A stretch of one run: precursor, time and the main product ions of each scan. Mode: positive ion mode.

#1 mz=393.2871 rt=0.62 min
m/z 376.261[1000],376.223[34],302.182[51],292.199[32],281.202[35],281.139[423],263.166[34],193.124[31],149.023[108],147.065[60].

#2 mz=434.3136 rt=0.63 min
m/z 434.311[31],417.218[906],416.214[31],415.212[1000],283.145[56],282.143[38],281.139[41],136.084[77],135.081[112],120.089[127],119.086[191].

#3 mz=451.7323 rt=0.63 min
m/z 434.310[52],434.244[134],417.218[1000],415.212[404],283.145[54],282.143[48].

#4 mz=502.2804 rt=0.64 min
m/z 502.280[1000],460.269[216],417.220[44],415.212[332],281.140[35],135.080[15],119.086[49],88.077[191].

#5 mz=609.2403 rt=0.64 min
m/z 609.240[322],502.281[214],415.212[44],195.036[1000].

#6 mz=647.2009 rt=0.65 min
m/z 647.195[46],609.240[354],502.282[33],453.167[1000],195.036[617].

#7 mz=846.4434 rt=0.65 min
m/z 846.444[232],453.168[102],432.239[570],415.212[1000],281.139[57],119.086[35].

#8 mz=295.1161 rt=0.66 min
m/z 277.214[113],253.148[46],237.083[793],196.032[41],195.036[1000],152.987[36],151.116[36],149.019[83],134.978[107],133.064[516],116.969[226],59.063[59],58.070[43].

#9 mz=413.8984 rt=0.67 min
m/z 410.327[262],410.290[129],375.294[118],357.279[1000],339.266[74],321.261[31],295.109[39],277.102[47],261.182[34],237.085[183],229.198[32],215.181[39],195.137[44],195.034[173],149.024[61].

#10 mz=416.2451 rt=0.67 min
m/z 414.219[55],357.281[65],282.142[45],136.084[84],135.080[120],120.089[706],119.086[1000],107.086[33],91.055[45].

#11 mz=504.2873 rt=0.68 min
m/z 504.283[185],476.277[161],462.001[36],417.214[37],416.217[1000],88.078[33].

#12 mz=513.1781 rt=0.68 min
m/z 513.175[742],504.349[37],504.286[314],476.278[157],471.169[58],461.998[50],453.157[180],417.219[35],416.217[1000],415.207[42],379.105[33],185.012[34].

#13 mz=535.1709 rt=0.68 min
m/z 513.179[604],513.137[35],504.287[167],487.232[31],476.271[69],471.173[64],461.997[44],453.166[1000],437.193[61],417.218[32],416.214[540],319.081[32],251.062[33].

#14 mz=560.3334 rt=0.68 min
m/z 560.330[304],542.326[336],535.326[77],535.163[206],513.178[417],504.285[99],476.274[50],471.167[72],453.167[1000],437.186[38],416.216[293],251.061[32],184.072[268].

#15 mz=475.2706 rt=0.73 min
m/z 475.273[1000],473.265[752],416.215[41],60.067[39],59.064[210].

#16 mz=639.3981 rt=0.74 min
m/z 639.398[85],475.270[1000],473.266[119],416.217[38],415.212[33],225.197[427].

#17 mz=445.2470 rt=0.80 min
m/z 445.247[185],429.222[34],415.213[1000],59.064[115].

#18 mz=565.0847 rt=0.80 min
m/z 565.086[68],460.269[757],445.244[78],415.213[1000],371.054[797],329.007[84],310.996[46],281.139[104],195.036[216].

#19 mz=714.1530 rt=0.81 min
m/z 714.153[278],672.141[232],654.131[175],616.178[1000],610.143[72],557.165[554],498.149[109].

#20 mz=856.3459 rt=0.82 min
m/z 856.344[265],810.207[155],616.177[1000],557.164[31].

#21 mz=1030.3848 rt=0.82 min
m/z 1030.381[209],856.342[160],616.177[1000].

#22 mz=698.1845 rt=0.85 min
m/z 698.181[624],656.170[1000],638.159[468],626.157[51],612.181[35],594.169[160],551.264[73],521.140[166].

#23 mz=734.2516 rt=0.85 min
m/z 734.253[73],698.181[96],674.229[254],656.170[337],638.160[38],616.177[1000],594.169[42],521.139[51].

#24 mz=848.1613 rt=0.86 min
m/z 848.160[945],734.249[52],734.145[30],674.230[177],672.140[93],656.170[73],654.137[38],616.178[1000],610.143[57].

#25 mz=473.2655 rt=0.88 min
m/z 473.265[1000],453.167[533],59.064[444].

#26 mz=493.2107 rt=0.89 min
m/z 493.208[203],487.347[65],487.279[179],473.264[1000],453.166[104],451.165[263],445.020[48],433.148[59],395.102[96],387.194[46],377.091[31],331.130[97],184.072[38].

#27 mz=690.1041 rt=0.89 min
m/z 690.110[795],672.147[78],632.174[234],630.164[152],630.136[36],616.174[406],610.146[62],610.135[50],493.310[296],493.212[545],487.334[49],487.279[266],473.265[1000],453.182[32],453.163[121],451.164[591],445.022[49],437.147[49],433.155[148],395.101[263],387.193[89],377.093[55],339.039[36],331.131[231],321.025[37],185.074[32],184.072[88],175.013[65].

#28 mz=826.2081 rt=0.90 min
m/z 826.200[1000],808.187[28],690.222[32],690.106[149],672.141[43],632.171[799],630.167[42],616.175[222],614.158[32],493.212[35],473.262[72],451.163[46].

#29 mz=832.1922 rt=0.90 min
m/z 832.187[1000],826.198[239],808.184[9],690.110[14],656.168[181],638.159[70],632.170[226],626.159[15],616.174[46],612.181[11],594.168[40],521.137[33],498.147[8].

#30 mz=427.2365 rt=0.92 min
m/z 427.236[213],396.312[1000],379.208[32],233.109[50],232.992[87],195.035[43],149.024[46],59.063[106].

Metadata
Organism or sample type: Mus musculus
Material: plasma
Time: 10.5 months of age
Treatment: control diet (maternal)
Method: QTOF positive mode
Data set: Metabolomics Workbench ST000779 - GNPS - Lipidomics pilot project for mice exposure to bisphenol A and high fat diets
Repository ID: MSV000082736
